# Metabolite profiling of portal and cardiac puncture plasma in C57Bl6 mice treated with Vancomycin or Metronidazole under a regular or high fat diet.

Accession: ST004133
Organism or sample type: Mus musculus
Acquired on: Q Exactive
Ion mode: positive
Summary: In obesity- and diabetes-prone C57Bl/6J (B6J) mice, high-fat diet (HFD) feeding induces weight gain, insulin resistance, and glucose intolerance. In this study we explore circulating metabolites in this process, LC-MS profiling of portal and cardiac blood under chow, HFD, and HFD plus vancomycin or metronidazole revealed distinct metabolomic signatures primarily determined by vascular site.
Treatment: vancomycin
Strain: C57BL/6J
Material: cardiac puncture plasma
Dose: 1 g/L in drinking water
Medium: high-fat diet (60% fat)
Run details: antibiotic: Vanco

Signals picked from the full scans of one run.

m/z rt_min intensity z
150.127 6.97 1.7e6 1
234.156 6.97 1.4e6 1
226.043 6.97 1.3e6 1
123.043 6.97 3.9e5 -
305.154 6.97 1.8e5 -
613.335 6.98 2.5e5 -
187.021 6.98 2.6e5 -
173.152 6.99 4.8e5 -
154.122 6.99 4.0e5 -
100.075 6.99 2.7e5 -
362.017 6.99 2.3e5 -
221.091 6.99 2.0e5 -
195.134 6.99 2.0e5 -
194.127 6.99 5.4e5 -
609.382 6.99 2.0e5 -
697.355 7.00 6.2e5 1
355.217 7.00 4.0e5 2
195.137 7.00 3.7e5 -
692.400 7.00 8.3e5 -
209.104 7.00 3.4e5 -
118.064 7.00 2.4e5 -
346.704 7.01 2.1e5 -
300.199 7.01 1.8e5 -
185.164 7.01 6.8e5 1
273.251 7.01 3.6e5 -
217.103 7.01 3.4e5 -
693.403 7.01 3.0e5 -
167.153 7.01 2.8e5 -
229.201 7.01 2.2e5 -
109.075 7.02 1.8e5 -
132.101 7.03 8.0e5 -
90.976 7.03 5.4e5 -
344.277 7.03 2.4e5 -
171.184 7.03 3.8e5 -
145.169 7.03 2.4e5 -
87.055 7.04 2.0e5 -
130.085 7.04 5.2e5 -
173.200 7.04 2.2e5 -
100.111 7.04 1.8e5 -
75.099 7.05 8.1e5 -
173.077 7.05 4.7e5 1
158.963 7.05 2.5e5 -
135.101 7.05 2.2e5 -
116.081 7.06 1.5e6 1
160.107 7.06 1.4e6 1
90.091 7.06 4.3e5 -
143.153 7.06 4.0e5 -
75.099 7.06 7.7e5 -
130.086 7.06 7.6e5 1
192.158 7.07 8.0e5 1
130.086 7.07 7.6e5 1
144.981 7.07 6.1e5 -
116.081 7.08 1.0e6 -
140.999 7.08 2.9e5 -
312.038 7.09 3.6e5 1
244.051 7.09 2.2e5 -
780.544 7.09 2.0e5 -
237.085 7.10 4.5e5 -
329.140 7.10 3.7e5 1
133.098 7.10 2.6e5 -
397.127 7.10 2.0e5 1
482.216 7.10 2.0e5 1
118.097 7.11 4.3e5 1
116.143 7.13 1.8e5 -
133.105 7.13 1.9e6 -
797.645 7.14 2.0e5 1
87.291 7.14 1.9e5 -
189.086 7.15 3.8e5 1
288.201 7.15 1.7e5 1
133.031 7.16 1.5e6 -
783.630 7.16 1.2e6 1
377.230 7.16 8.0e5 1
736.426 7.16 5.6e5 -
652.406 7.16 3.3e5 1
130.085 7.17 1.2e6 1
799.661 7.17 1.1e6 -
170.024 7.17 2.8e5 -
87.292 7.17 2.5e5 -
368.717 7.17 2.2e5 2
75.099 7.17 8.4e5 -
377.732 7.17 3.3e5 2
188.034 7.17 1.8e5 -
194.021 7.18 6.0e5 1
737.430 7.18 2.2e5 -
133.031 7.18 2.2e6 1
104.052 7.18 7.5e5 1
771.630 7.18 4.3e5 1
779.596 7.18 2.6e5 -
148.042 7.19 2.7e6 -
166.052 7.19 9.3e5 1
344.226 7.19 3.4e5 1
302.194 7.19 3.0e5 1
316.246 7.19 2.6e5 1
158.099 7.19 1.7e5 1
133.104 7.21 2.1e6 -
757.614 7.21 2.1e6 1
273.088 7.21 4.1e5 1
759.630 7.21 3.2e6 1
773.645 7.21 9.7e5 1
789.668 7.21 8.5e5 1
192.158 7.22 2.4e5 -
214.084 7.22 1.8e5 -
788.664 7.23 3.1e6 -
727.568 7.23 6.1e5 1
745.615 7.23 4.5e5 1
761.636 7.23 4.1e5 -
781.612 7.23 3.9e5 1
176.065 7.23 2.3e6 1
312.038 7.23 2.6e5 -
329.140 7.23 2.2e5 1
364.103 7.23 2.0e5 -
751.565 7.24 4.0e5 1
314.230 7.24 1.7e5 1
729.584 7.25 2.8e6 1
114.091 7.25 4.4e5 -
90.976 7.26 4.8e5 -
753.580 7.26 5.6e5 1
717.584 7.27 5.0e5 1
123.091 7.27 9.4e5 -
165.112 7.27 1.8e5 -
116.106 7.28 4.5e5 -
144.981 7.29 3.6e5 -
78.283 7.30 2.7e5 -
130.108 7.30 2.4e5 -
741.523 7.30 2.4e5 1
236.163 7.30 2.3e5 1
184.072 7.31 8.2e5 -
78.171 7.31 8.1e5 -
114.091 7.31 6.6e5 1
245.221 7.31 4.5e5 1
343.283 7.31 2.1e5 2
78.172 7.31 1.1e6 -
78.284 7.31 5.0e5 -
81.017 7.31 4.7e5 -
78.283 7.31 3.3e5 -
443.295 7.31 3.2e5 1
357.233 7.31 1.8e5 -
78.173 7.31 1.2e6 -
77.949 7.31 2.1e5 -
86.096 7.32 8.3e5 -
90.976 7.32 6.0e5 -
399.745 7.32 4.0e5 1
725.043 7.32 1.9e5 -
696.432 7.33 1.8e5 1
116.106 7.33 3.0e6 1
726.052 7.33 3.3e5 -
719.564 7.33 3.3e5 1
689.553 7.34 2.3e6 1
399.243 7.34 1.1e6 1
780.451 7.34 2.4e5 1
390.730 7.34 1.8e5 2
675.537 7.35 4.5e5 1
401.721 7.36 2.6e5 2
103.130 7.36 2.1e5 -
723.534 7.36 1.5e6 1
711.534 7.36 1.4e6 1
793.537 7.36 8.5e5 1
791.521 7.36 3.0e5 1
779.521 7.36 2.6e5 1
718.542 7.36 1.9e5 2
242.924 7.37 1.7e5 -
697.519 7.37 8.7e5 -
226.961 7.37 6.3e5 -
158.956 7.38 4.9e5 -
765.505 7.38 2.3e5 1
90.972 7.39 4.1e5 -
226.968 7.39 2.9e5 -
261.129 7.39 2.2e5 -
158.954 7.39 2.1e5 -
90.973 7.39 7.2e5 -
698.522 7.39 3.5e5 -
737.352 7.39 6.8e5 -
70.540 7.39 3.3e5 -
669.867 7.39 2.3e5 -
366.119 7.39 2.1e5 -
70.539 7.39 1.9e5 -
270.975 7.40 3.7e5 -
499.901 7.41 1.9e6 1
236.070 7.41 1.5e6 -
703.358 7.41 6.2e5 -
101.003 7.41 4.8e5 -
669.365 7.41 3.8e5 -
199.989 7.41 2.5e5 -
85.648 7.41 2.1e5 -
736.850 7.41 2.2e6 -
135.002 7.41 9.9e5 -
636.875 7.41 4.9e5 -
600.878 7.41 3.8e5 -
78.094 7.41 2.9e5 -
132.002 7.42 1.5e6 -
105.042 7.42 7.8e5 -
202.179 7.42 6.4e5 1
185.114 7.42 3.9e5 -
635.371 7.42 2.0e5 -
668.864 7.42 1.4e6 -
277.096 7.42 2.2e5 -
635.874 7.43 1.2e6 -
771.345 7.43 5.4e5 -
704.861 7.43 4.4e5 -
259.073 7.43 2.2e5 -
